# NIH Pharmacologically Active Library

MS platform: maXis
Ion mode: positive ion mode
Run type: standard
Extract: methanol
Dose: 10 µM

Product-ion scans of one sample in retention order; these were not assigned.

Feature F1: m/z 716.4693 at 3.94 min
49.0058  0.108
76.9540  0.112
91.9383  0.146
98.0992  0.218
99.1011  0.119
107.9712  0.106
116.0731  0.193
116.1087  0.191
123.0822  0.196
124.0812  0.126
127.0800  0.146
155.0804  0.133
155.8248  0.106
158.1185  1.000
159.1237  0.236
159.9033  0.115
233.1464  0.112
317.3239  0.106
408.2774  0.112
431.1207  0.124
464.2987  0.157
558.3654  0.222

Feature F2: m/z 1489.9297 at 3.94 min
598.3348  0.057
753.5957  0.041
756.4554  1.000
757.4498  0.372
758.4614  0.147
759.4599  0.067

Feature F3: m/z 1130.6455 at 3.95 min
107.9671  0.187
129.9913  0.196
209.1147  0.182
367.0750  0.215
369.1829  0.187
413.2146  0.158
476.1026  0.172
505.7864  0.191
536.7734  0.268
573.9526  0.191
597.7975  0.163
636.2957  0.211
683.7846  0.215
723.9366  0.234
756.4473  1.000
757.4130  0.268
757.4583  0.641
758.4380  0.172
759.4552  0.187
787.5378  0.177
831.9005  0.191
966.7539  0.172

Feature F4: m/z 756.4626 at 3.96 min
137.0602  0.217
149.0917  0.193
158.1200  0.217
217.1276  0.251
239.0900  0.198
276.3443  0.329
349.2005  0.348
353.0417  0.227
396.8607  0.217
423.2371  0.324
441.2432  0.362
446.2223  0.213
449.9635  0.193
507.8920  0.198
579.6500  0.213
581.3475  0.271
598.3654  1.000
599.3621  0.304
602.3654  0.203
644.1815  0.232
653.6877  0.198
738.4371  0.348

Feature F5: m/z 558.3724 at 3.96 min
87.0973  0.144
109.0991  0.215
109.8696  0.188
114.0922  0.224
116.1054  0.242
117.0749  0.139
123.0898  0.188
158.1174  1.000
159.1203  0.197
188.9606  0.170
195.0357  0.148
233.1496  0.206
267.9427  0.305
277.0859  0.152
286.2109  0.238
322.1744  0.202
328.8966  0.188
342.2140  0.144
399.1716  0.170
425.0753  0.170
459.9735  0.157
477.1147  0.148

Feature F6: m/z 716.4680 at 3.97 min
98.0971  0.140
116.0679  0.265
116.1090  0.271
123.0785  0.137
126.0818  0.152
127.0760  0.222
128.0809  0.120
151.1131  0.117
158.1187  1.000
158.9834  0.114
233.1522  0.175
235.1658  0.140
260.0621  0.134
286.2008  0.146
357.1484  0.122
396.8250  0.117
408.2772  0.117
424.2264  0.143
508.7670  0.114
522.3347  0.184
558.3677  0.122
559.3605  0.140

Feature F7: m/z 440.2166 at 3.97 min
72.0635  0.239
121.0658  1.000
122.0654  0.211
124.1229  0.125
137.9565  0.166
156.0882  0.219
158.9633  0.125
164.9226  0.211
189.0126  0.247
197.0929  0.215
198.0881  0.150
202.8875  0.158
211.0329  0.158
219.1382  0.166
226.1076  0.093
249.9243  0.211
290.1503  0.166
299.1556  0.154
333.1550  0.194
334.1663  0.186
335.3783  0.077
392.8702  0.182

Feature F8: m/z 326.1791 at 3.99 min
45.0245  0.150
46.9013  0.173
121.1059  0.184
128.9879  0.119
152.0663  0.139
161.1337  0.109
164.1031  0.122
174.0343  0.051
176.9662  0.153
178.8935  0.119
181.0665  1.000
182.0669  0.279
188.9742  0.092
214.9862  0.085
230.9183  0.211
233.9982  0.119
238.8733  0.139
247.1194  0.126
269.9663  0.119
297.0560  0.109

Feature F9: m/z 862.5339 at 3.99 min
95.0674  0.183
98.0990  0.256
101.0230  0.427
116.1072  0.841
140.1095  0.232
158.1237  0.372
241.1018  0.335
249.0033  0.232
282.9608  0.189
286.1662  1.000
287.1681  0.226
288.1670  0.262
452.8473  0.396
481.8125  0.256
494.7862  0.226
558.8333  0.195
637.2846  0.207
672.7025  0.238
687.4581  0.195
717.3165  0.244
834.7381  0.287
862.5322  0.201

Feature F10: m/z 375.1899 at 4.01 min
165.0705  0.349
166.0782  0.640
167.0813  0.099
201.0479  1.000
202.0515  0.100
203.0449  0.241

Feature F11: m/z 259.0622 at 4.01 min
54.9008  0.098
158.0762  0.784
172.1072  0.333
189.0782  0.784
194.9051  0.863
199.0840  1.000
215.0737  0.608
252.9445  0.569

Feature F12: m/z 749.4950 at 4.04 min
98.0970  0.215
109.0616  0.176
119.0840  0.197
123.0828  0.283
127.0782  0.197
142.9020  0.210
146.1147  0.219
158.1195  1.000
159.1213  0.223
183.1484  0.219
207.1419  0.193
221.1106  0.258
234.1565  0.193
274.1357  0.185
280.1554  0.180
328.2146  0.210
328.9144  0.197
405.8355  0.219
446.8108  0.210
557.3367  0.185
590.3984  0.206
592.3658  0.292

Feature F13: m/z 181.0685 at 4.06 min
48.9862  0.192
97.9748  0.199
119.0448  0.090
126.0450  0.180
128.8274  0.150
131.9728  0.195
133.0083  0.173
145.0680  0.165
150.0457  0.150
151.0469  0.139
152.0633  0.293
153.0815  0.154
154.0730  0.143
155.0653  0.120
155.9936  0.098
166.0746  0.147
181.0651  1.000

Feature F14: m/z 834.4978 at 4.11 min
71.0937  0.382
135.0036  0.373
143.0401  0.353
158.1192  0.461
226.9375  0.343
258.1351  1.000
259.1386  0.392
304.9703  0.402
329.9515  0.343
341.1325  0.363
341.8939  0.520
432.7545  0.343
437.1252  0.441
477.3105  0.539
519.0178  0.373
520.3516  0.402
522.3011  0.363
529.1965  0.529
554.8604  0.500
591.6720  0.373
676.3987  0.480
808.0264  0.353

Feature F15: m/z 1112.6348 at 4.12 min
187.0558  0.123
196.0349  0.166
345.8207  0.090
393.3084  0.103
557.8789  0.087
563.2791  0.087
584.8464  0.085
587.8006  0.110
614.4222  0.085
624.3334  0.090
645.3441  0.094
663.3868  0.085
705.9127  0.103
738.3048  0.092
738.4401  1.000
739.4391  0.439
740.4444  0.108
740.4545  0.146
741.4176  0.094
741.5098  0.099
780.0099  0.085
809.7426  0.087

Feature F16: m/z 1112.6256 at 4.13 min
494.2892  0.063
562.3381  0.057
580.3473  0.116
738.4403  1.000
739.4376  0.314
740.4517  0.176
741.4251  0.045
741.4750  0.043

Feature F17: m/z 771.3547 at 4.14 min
156.9397  0.085
187.8978  0.063
206.0378  0.063
210.9230  0.072
227.9519  0.075
233.7730  0.070
261.1513  0.063
280.8188  0.089
341.0993  0.070
353.8686  0.091
355.9796  0.068
360.9952  0.075
375.1992  0.077
387.0496  0.082
397.1657  1.000
398.1714  0.378
399.1632  0.261
400.1685  0.087
425.8224  0.079
467.2972  0.082
542.8306  0.077
560.9337  0.072

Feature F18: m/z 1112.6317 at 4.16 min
580.3439  0.074
738.4376  1.000
739.4441  0.470
740.4382  0.108
741.4486  0.057

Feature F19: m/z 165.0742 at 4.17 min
74.9092  0.298
91.0568  0.422
92.0298  0.273
99.0277  0.388
113.0359  0.322
115.0538  0.438
126.0505  0.240
127.0984  0.413
138.0499  0.231
139.0557  0.628
140.0540  0.364
142.0491  0.347
162.0165  0.454
163.0530  1.000

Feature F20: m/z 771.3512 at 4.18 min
397.1649  1.000
398.1680  0.341
399.1614  0.265
400.1649  0.063

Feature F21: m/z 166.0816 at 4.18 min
117.0555  0.313
132.0415  0.336
140.0660  0.282
158.8755  0.298
163.0507  1.000
164.0657  0.374

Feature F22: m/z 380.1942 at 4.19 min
165.0709  0.364
166.0776  1.000
167.0819  0.476
168.0834  0.057
193.0757  0.064
201.0479  0.041
202.0548  0.055
203.0447  0.692
204.0478  0.541
205.0500  0.054

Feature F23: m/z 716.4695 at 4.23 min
68.0428  0.254
92.0395  0.332
113.0572  0.204
116.0672  0.309
117.0771  0.232
158.1183  1.000
159.1089  0.193
159.1246  0.381
161.1363  0.304
173.1376  0.204
298.1996  0.238
324.9492  0.227
400.1547  0.177
410.9078  0.227
434.8148  0.321
456.8504  0.243
456.9610  0.171
530.6445  0.204
536.1650  0.193
547.2359  0.254
558.3258  0.204
599.9308  0.177

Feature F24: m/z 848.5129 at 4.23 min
59.0403  0.251
70.9008  0.246
98.0912  0.283
101.0246  0.806
101.0663  0.283
115.0445  0.278
116.1079  0.241
120.9855  0.319
126.0909  0.246
127.8536  0.262
129.0563  1.000
140.1031  0.398
158.1215  0.262
237.1172  0.241
241.1119  0.293
272.1480  0.791
273.1611  0.241
274.1587  0.251
286.1682  0.995
287.1624  0.267
462.0293  0.267
807.9983  0.712

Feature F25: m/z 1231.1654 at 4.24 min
107.9671  0.250
129.8530  0.250
135.0045  0.279
310.1452  1.000
311.1441  0.262
312.1548  0.262
357.2014  0.186
475.7987  0.221
560.8258  0.209
663.6537  0.157
697.6932  0.215
760.9678  0.203
798.4500  0.326
819.8724  0.174
836.0447  0.203
900.1445  0.238
938.5161  0.250
985.0706  0.256
1045.7122  0.227
1094.9275  0.262
1096.9609  0.244
1229.0001  0.308

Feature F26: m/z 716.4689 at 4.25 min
116.1107  0.244
158.0262  0.273
158.1189  1.000
159.1210  0.244
177.1304  0.163
222.8901  0.201
270.9779  0.172
277.2086  0.163
282.0577  0.191
390.7785  0.191
440.1472  0.153
457.9058  0.211
515.3290  0.153
549.3002  0.249
558.3715  0.215
559.3762  0.311
560.4579  0.249
563.9170  0.172
583.7736  0.153
584.3508  0.191
651.4052  0.167
660.8007  0.148

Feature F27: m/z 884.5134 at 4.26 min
125.0960  0.286
127.0828  0.361
128.9586  0.403
139.0785  0.336
140.1037  0.445
211.1111  0.294
274.1948  0.328
312.1547  0.420
455.8936  0.487
501.7792  0.504
512.2297  0.328
536.3630  0.286
601.1646  0.311
620.8721  0.328
688.7219  0.319
692.7914  0.294
705.8281  0.328
716.4593  1.000
717.4453  0.563
757.4852  0.370
773.0607  0.277
861.2589  0.361

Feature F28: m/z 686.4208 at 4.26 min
98.0991  0.238
101.0255  0.542
116.1100  0.268
123.0476  0.213
126.9774  0.262
129.0584  1.000
130.0548  0.219
140.1085  0.244
156.9473  0.311
158.1178  0.274
169.0659  0.342
170.9838  0.219
230.0361  0.311
233.1551  0.500
286.1642  0.506
287.1849  0.213
288.1672  0.201
375.9940  0.238
390.2357  0.274
504.1091  0.226
537.2991  0.256
585.7805  0.207

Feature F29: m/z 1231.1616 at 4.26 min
111.9615  0.279
133.9812  0.228
148.1139  0.247
214.9688  0.215
255.0762  0.222
310.1441  1.000
311.1498  0.563
394.9996  0.266
413.2630  0.253
516.8979  0.291
656.8110  0.285
746.6510  0.285
808.8367  0.228
872.9412  0.234
904.3349  0.209
947.0712  0.304
1004.7379  0.215
1064.0828  0.279
1096.9792  0.222
1227.7408  0.222
1229.0128  0.399
1229.1150  0.234

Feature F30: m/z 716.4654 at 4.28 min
45.0659  0.075
98.1040  0.156
107.9670  0.106
115.0765  0.096
116.0782  0.110
116.1083  0.123
117.0728  0.104
117.1094  0.108
121.8803  0.123
127.0783  0.183
147.1201  0.081
158.1188  1.000
159.1203  0.183
160.1827  0.102
209.0369  0.077
242.9261  0.081
270.1790  0.091
390.1727  0.083
401.1743  0.079
472.9677  0.094
558.3612  0.187
580.8438  0.089

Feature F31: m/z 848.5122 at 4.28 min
101.0238  0.387
102.0530  0.206
115.0380  0.331
116.1057  0.541
126.1031  0.202
127.0828  0.202
129.0534  0.504
140.1089  0.355
158.1188  0.214
174.2155  0.206
226.1213  0.319
245.0526  0.181
245.9444  0.194
272.1528  0.867
273.1581  0.177
286.1643  1.000
286.2177  0.177
287.1682  0.436
331.8413  0.198
556.7136  0.202
618.9047  0.177
807.9951  0.181

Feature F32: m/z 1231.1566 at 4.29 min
136.0718  0.233
146.1128  0.281
148.1134  0.301
149.1112  0.356
204.0572  0.294
214.9425  0.212
219.0263  0.226
232.8519  0.247
250.8976  0.240
273.1444  0.212
308.7145  0.212
310.1440  1.000
385.2350  0.212
431.1329  0.294
816.3481  0.219
837.8175  0.404
864.4507  0.294
964.9535  0.349
1009.0953  0.247
1041.5836  0.253
1100.0696  0.233
1229.0260  0.343

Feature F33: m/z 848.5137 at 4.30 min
56.9156  0.175
98.0979  0.142
115.0396  0.214
116.1102  0.301
126.0913  0.327
127.0759  0.178
129.0569  0.417
131.8631  0.136
158.1179  0.379
175.9878  0.152
209.0799  0.175
241.1068  0.146
272.1491  1.000
273.1465  0.214
273.1586  0.146
286.1646  0.712
287.1681  0.142
289.1848  0.142
615.1519  0.155
694.0067  0.146
808.0087  0.469
844.6921  0.149

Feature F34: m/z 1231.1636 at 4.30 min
148.1132  0.526
236.1678  0.169
248.0838  0.184
250.1949  0.261
276.1722  0.203
308.9732  0.217
309.0781  0.208
310.1400  1.000
311.1530  0.271
312.1473  0.184
312.8968  0.275
447.1390  0.203
556.9527  0.188
593.7549  0.179
648.9382  0.174
743.6893  0.198
762.9720  0.184
779.6202  0.184
795.8921  0.213
980.1157  0.184
1031.7784  0.184
1228.9952  0.217

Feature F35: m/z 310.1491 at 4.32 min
77.0324  0.303
94.8598  0.260
109.9822  0.238
113.9773  0.254
115.0541  0.622
117.0726  1.000
118.0755  0.286
137.0112  0.216
145.0251  0.503
146.0280  0.249
149.1183  0.216
153.0716  0.227
154.0829  0.681
157.0742  0.243
173.0315  0.243
183.0588  0.622
184.0693  0.286
186.9086  0.286
203.0662  0.227
231.0659  0.254
235.1228  0.357
236.1279  0.227

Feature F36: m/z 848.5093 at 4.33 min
98.0978  0.261
99.0890  0.232
101.0249  0.611
107.9689  0.275
114.0921  0.284
115.0421  0.256
119.0036  0.242
126.0959  0.294
129.0561  0.834
140.1106  0.223
144.1035  0.393
158.1134  0.393
226.1114  0.265
272.1494  1.000
273.1608  0.261
286.1673  0.720
319.9452  0.232
347.2466  0.294
544.9652  0.265
807.9787  0.436
808.0173  0.223
808.9883  0.246

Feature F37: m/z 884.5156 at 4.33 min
112.1130  0.326
116.1056  0.419
123.0850  0.419
134.9965  0.395
167.1458  0.457
211.1281  0.310
219.0850  0.326
247.1754  0.302
399.9350  0.310
413.7319  0.333
468.8254  0.326
514.7681  0.333
530.2264  0.388
629.1707  0.364
697.7812  0.403
712.1492  0.310
716.4510  1.000
717.4568  0.713
718.5262  0.395
745.7474  0.310
757.8237  0.318
884.5093  0.589

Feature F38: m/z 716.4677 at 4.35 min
98.0982  0.047
115.0721  0.131
116.0751  0.105
116.1082  0.110
117.0748  0.053
117.1093  0.044
123.0806  0.044
127.0767  0.056
135.0127  0.060
143.0804  0.065
155.0900  0.045
158.1180  1.000
159.1228  0.070
213.1370  0.044
268.1477  0.060
309.0570  0.044
415.8641  0.046
470.0458  0.053
516.8837  0.057
558.3685  0.051
559.3659  0.076
560.3819  0.043

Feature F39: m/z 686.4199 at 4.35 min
67.9393  0.192
68.8841  0.130
98.0971  0.254
101.0228  0.230
116.1077  0.218
117.1114  0.147
129.0547  0.251
130.0613  0.130
140.1075  0.139
158.0336  0.136
158.1161  0.121
159.1137  0.142
193.1197  0.124
198.9294  0.139
233.1593  0.139
239.1716  0.127
244.1185  0.133
255.1236  0.121
276.8274  0.147
286.1643  1.000
368.8773  0.150
387.1472  0.162

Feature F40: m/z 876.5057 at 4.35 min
63.0722  0.101
99.0970  0.083
101.0281  0.083
102.0288  0.092
116.1120  0.088
124.0829  0.083
127.8961  0.083
129.0554  0.281
131.0644  0.116
146.0958  0.109
154.1027  0.092
158.1138  0.094
158.9632  0.090
200.0933  0.103
242.1077  0.131
256.1100  0.086
286.1662  1.000
287.1704  0.152
288.1635  0.088
399.0639  0.124
464.9422  0.107
720.4323  0.126

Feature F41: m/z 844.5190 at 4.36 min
80.0235  0.213
91.0339  0.223
98.0990  0.213
101.0229  0.614
116.1081  0.213
126.0953  0.279
129.0525  0.411
144.1052  0.391
158.1148  0.442
203.1851  0.239
206.8011  0.228
226.1061  0.218
227.7714  0.203
263.0424  0.228
272.1476  0.767
274.1516  0.213
286.1616  1.000
287.1592  0.335
297.0661  0.234
459.8408  0.213
515.8435  0.234
563.9541  0.218

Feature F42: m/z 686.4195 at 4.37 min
79.9844  0.133
101.0227  0.537
112.1173  0.127
116.0704  0.164
116.1087  0.170
121.1036  0.127
123.0784  0.127
129.0545  0.744
130.0589  0.173
138.0827  0.139
140.1091  0.185
143.0305  0.123
147.1756  0.170
158.1190  0.830
233.1587  0.170
237.1813  0.120
286.1644  1.000
287.1697  0.426
289.1812  0.179
361.2031  0.136
434.8176  0.151
459.1414  0.133

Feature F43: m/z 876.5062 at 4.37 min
97.0315  0.142
98.0973  0.135
101.0235  0.178
116.0863  0.117
116.1056  0.160
129.0565  0.488
141.1114  0.123
149.1305  0.133
152.0761  0.154
156.1030  0.130
158.1134  0.277
158.1738  0.133
181.0803  0.130
242.1047  0.120
247.8488  0.123
286.1653  1.000
287.1678  0.548
302.1729  0.142
302.9714  0.120
620.8815  0.120
623.9849  0.151
720.4005  0.181

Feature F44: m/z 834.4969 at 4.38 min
100.8902  0.374
101.0262  0.374
107.9670  0.338
129.0534  1.000
152.0712  0.331
174.1130  0.273
212.0894  0.309
212.1184  0.295
213.1022  0.309
220.0613  0.273
225.9370  0.345
240.1021  0.345
241.1026  0.964
258.1319  0.331
273.1508  0.288
329.2394  0.360
453.8218  0.288
575.8513  0.482
676.3774  0.324
741.1895  0.425
752.1696  0.367
773.8184  0.281

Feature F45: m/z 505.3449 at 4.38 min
107.0919  0.500
129.0489  0.617
140.0824  0.483
154.0583  0.617
167.1485  0.683
199.0839  0.467
235.1321  1.000
257.0921  0.600
259.1609  0.883
273.0982  0.566
292.1845  0.550
332.8243  0.566
342.9395  0.883
377.8252  0.500
382.0226  0.767
402.9539  0.700
407.1638  0.633
449.2923  0.566
454.2544  0.933
463.8745  0.566
486.2611  0.533
501.3732  0.650

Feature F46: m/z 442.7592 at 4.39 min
97.0261  0.319
101.0242  0.916
112.1131  0.247
116.0756  0.325
129.0540  1.000
134.9434  0.241
140.1013  0.265
143.0325  0.259
155.1050  0.247
158.1128  0.711
167.1176  0.253
171.0656  0.566
172.0418  0.253
178.1329  0.319
181.0401  0.307
183.0972  0.241
281.1757  0.277
283.1750  0.235
286.1639  0.530
300.0649  0.343
329.1780  0.253
423.2469  0.247

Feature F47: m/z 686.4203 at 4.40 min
98.0959  0.249
99.8831  0.065
101.0240  0.149
101.0581  0.069
116.0735  0.068
116.1067  0.296
117.1158  0.069
129.0545  0.357
137.8605  0.065
144.1060  0.068
158.1186  0.146
159.1188  0.068
171.0695  0.066
193.1225  0.072
233.1420  0.107
244.1497  0.074
286.1661  1.000
287.1670  0.259
288.1805  0.072
290.2112  0.066
446.9030  0.068
506.7441  0.066

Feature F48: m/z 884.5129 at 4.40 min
123.0788  0.173
125.0892  0.165
140.1083  0.184
147.1152  0.150
153.0914  0.169
158.1216  0.180
167.1099  0.169
231.1420  0.162
326.3782  0.203
383.2579  0.207
423.2429  0.165
431.1615  0.173
482.7083  0.165
558.3815  0.162
599.5693  0.154
623.0058  0.188
680.4030  0.150
695.0295  0.162
716.4518  1.000
717.4577  0.609
719.4712  0.165
870.0767  0.169

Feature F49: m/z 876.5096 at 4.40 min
98.0953  0.065
101.0235  0.265
116.1091  0.079
129.0565  0.272
132.0460  0.071
140.0589  0.067
140.1065  0.177
158.1178  0.113
159.1213  0.138
193.1336  0.079
196.1407  0.076
202.7768  0.091
220.9301  0.073
232.9915  0.074
241.1067  0.126
273.0883  0.064
285.9347  0.065
286.1679  1.000
287.1616  0.185
289.9502  0.071
307.1950  0.064
657.1215  0.064

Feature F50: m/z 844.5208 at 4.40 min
52.9179  0.190
79.8972  0.150
98.0961  0.172
99.1030  0.251
101.0231  0.386
102.0530  0.150
102.0901  0.261
114.0517  0.147
126.0919  0.519
129.0537  0.804
140.1109  0.172
144.1031  0.273
158.1219  0.212
171.0565  0.150
171.0799  0.175
219.8458  0.193
230.1114  0.153
241.1051  0.384
272.1483  1.000
286.1646  0.981
287.1642  0.236
487.3940  0.160

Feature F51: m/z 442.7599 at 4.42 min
77.9470  0.075
97.0302  0.105
98.0966  0.215
99.1009  0.121
101.0241  1.000
101.0457  0.090
116.0520  0.078
116.0728  0.180
116.1041  0.112
129.0555  0.479
130.0569  0.094
140.1068  0.095
158.1161  0.169
159.1278  0.072
165.1219  0.078
171.0691  0.106
249.7731  0.072
286.1642  0.252
310.2408  0.073
327.1846  0.076
337.1700  0.072
441.2471  0.140

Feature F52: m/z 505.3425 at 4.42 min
123.0718  0.048
137.0601  0.053
157.0194  0.053
207.9935  0.039
211.0587  0.038
227.1201  0.046
230.0842  0.044
237.1383  0.045
238.0986  0.040
246.9815  0.042
279.1369  0.044
299.1485  0.042
346.7906  0.046
392.8542  0.046
404.8177  0.040
411.1855  0.049
421.4799  0.039
439.0325  0.048
459.2904  0.058
500.5356  0.040
502.8090  0.038
505.3349  1.000

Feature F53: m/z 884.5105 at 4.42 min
116.1072  0.298
123.0798  0.219
127.0790  0.154
140.1106  0.118
152.0908  0.123
159.1012  0.118
160.1246  0.154
163.1152  0.175
211.1313  0.123
274.2340  0.146
347.2207  0.144
365.2263  0.123
453.1604  0.116
469.2350  0.141
558.3516  0.121
594.0555  0.131
664.5040  0.126
716.3690  0.134
716.4576  1.000
717.4631  0.841
739.4454  0.118
762.8564  0.116

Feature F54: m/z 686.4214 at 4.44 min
98.0962  0.199
101.0247  0.707
116.0719  0.084
116.1071  0.093
123.0807  0.101
129.0547  0.546
130.0564  0.107
137.0959  0.063
140.1073  0.154
141.1160  0.042
158.1180  0.440
171.0658  0.058
233.1487  0.088
241.1065  0.116
244.1204  0.087
286.1648  1.000
287.1680  0.124
304.1690  0.047
549.3508  0.044

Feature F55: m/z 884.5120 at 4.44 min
97.0668  0.174
112.1133  0.161
116.0682  0.275
116.1080  0.397
123.0834  0.436
125.9186  0.197
127.0774  0.311
135.1191  0.164
155.1049  0.154
168.1509  0.154
205.1159  0.193
205.1595  0.190
227.1351  0.246
308.2017  0.164
319.2444  0.177
372.7088  0.170
641.2847  0.161
658.8264  0.177
716.4566  1.000
717.4525  0.908
718.4659  0.325
738.4522  0.190

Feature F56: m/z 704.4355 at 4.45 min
74.9367  0.320
98.0379  0.313
101.0241  0.524
116.1026  0.299
116.1154  0.422
129.0529  1.000
158.1197  0.388
158.9631  0.313
171.0616  0.245
227.9817  0.245
241.0899  0.299
248.8335  0.265
286.1657  0.673
287.1639  0.286
300.8307  0.265
324.8375  0.259
355.3788  0.279
413.2220  0.320
418.8037  0.245
492.8884  0.245
494.7903  0.299
616.8411  0.265

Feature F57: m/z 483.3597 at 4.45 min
98.0911  0.333
101.0256  0.321
106.9539  0.210
116.0742  0.321
116.1120  0.284
125.0647  0.321
129.0548  1.000
130.0592  0.210
158.1161  0.216
159.0108  0.228
159.1189  0.259
192.0866  0.271
201.9444  0.271
207.0118  0.290
211.0732  0.241
267.0733  0.259
274.1318  0.265
292.0959  0.228
293.0832  0.216
320.8823  0.235
383.2410  0.259
441.2395  0.228

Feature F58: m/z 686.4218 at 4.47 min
90.0813  0.042
98.0977  0.131
101.0238  0.263
102.0291  0.044
106.1240  0.040
116.1068  0.197
123.0839  0.044
129.0560  0.486
130.0596  0.055
131.0621  0.042
140.1058  0.059
158.1188  0.279
158.2037  0.041
171.0681  0.071
197.0866  0.048
233.1483  0.110
234.1533  0.041
241.1120  0.067
243.7548  0.041
275.2368  0.045
286.1654  1.000
287.1650  0.153

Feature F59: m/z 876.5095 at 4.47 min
88.9308  0.049
97.0315  0.048
98.0962  0.155
101.0259  0.276
112.1120  0.048
129.0542  0.271
140.1057  0.102
158.1192  0.137
171.0649  0.094
214.1085  0.046
217.0099  0.059
241.1090  0.158
242.1173  0.048
256.1529  0.071
286.1651  1.000
287.1666  0.219
288.1705  0.066
302.1601  0.118
684.3978  0.047
702.4125  0.068
720.6245  0.046
837.3730  0.057

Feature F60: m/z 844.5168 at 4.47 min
81.0039  0.064
98.0963  0.095
99.0970  0.064
101.0251  0.145
102.0239  0.070
116.0712  0.059
127.0781  0.064
129.0548  0.262
130.0569  0.063
140.1059  0.123
158.1183  0.152
158.1436  0.070
171.0772  0.084
241.0958  0.067
286.1646  1.000
287.1660  0.193
289.1745  0.073
392.8777  0.061
483.3248  0.067
569.7635  0.075
650.3736  0.070
844.5067  0.092

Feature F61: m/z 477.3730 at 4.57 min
134.9989  0.090
140.1060  0.063
206.9215  0.088
238.9194  0.081
240.9757  0.084
241.1673  0.090
249.1477  0.065
249.7576  0.092
250.1776  1.000
251.1247  0.073
251.1770  0.210
252.1727  0.096
284.1673  0.090
288.1671  0.081
299.0626  0.061
327.8723  0.073
332.8934  0.086
341.7686  0.061
365.1401  0.059
369.0296  0.084
475.3032  0.059
475.3326  0.185

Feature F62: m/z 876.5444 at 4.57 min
51.9365  0.157
101.0213  0.263
116.0735  0.151
129.0574  0.141
140.1049  0.131
158.0762  0.135
177.1303  0.173
241.1055  0.151
251.1908  0.144
286.1656  1.000
288.1684  0.115
300.1374  0.112
307.1986  0.115
313.0518  0.122
455.9103  0.115
455.9485  0.157
478.8246  0.125
518.7998  0.112
533.8536  0.141
630.2050  0.147
649.3035  0.128
717.6469  0.144

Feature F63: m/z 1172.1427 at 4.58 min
107.9690  0.130
250.1288  0.133
251.1262  1.000
251.1592  0.140
252.1210  0.234
253.1313  0.147
515.2880  0.094
554.1242  0.137
567.8036  0.130
577.5817  0.097
580.7380  0.130
629.0913  0.169
644.3834  0.119
662.9764  0.112
699.5126  0.119
723.1437  0.115
747.2251  0.104
766.8088  0.162
782.7133  0.122
923.1708  0.176
944.0078  0.126
997.1371  0.119
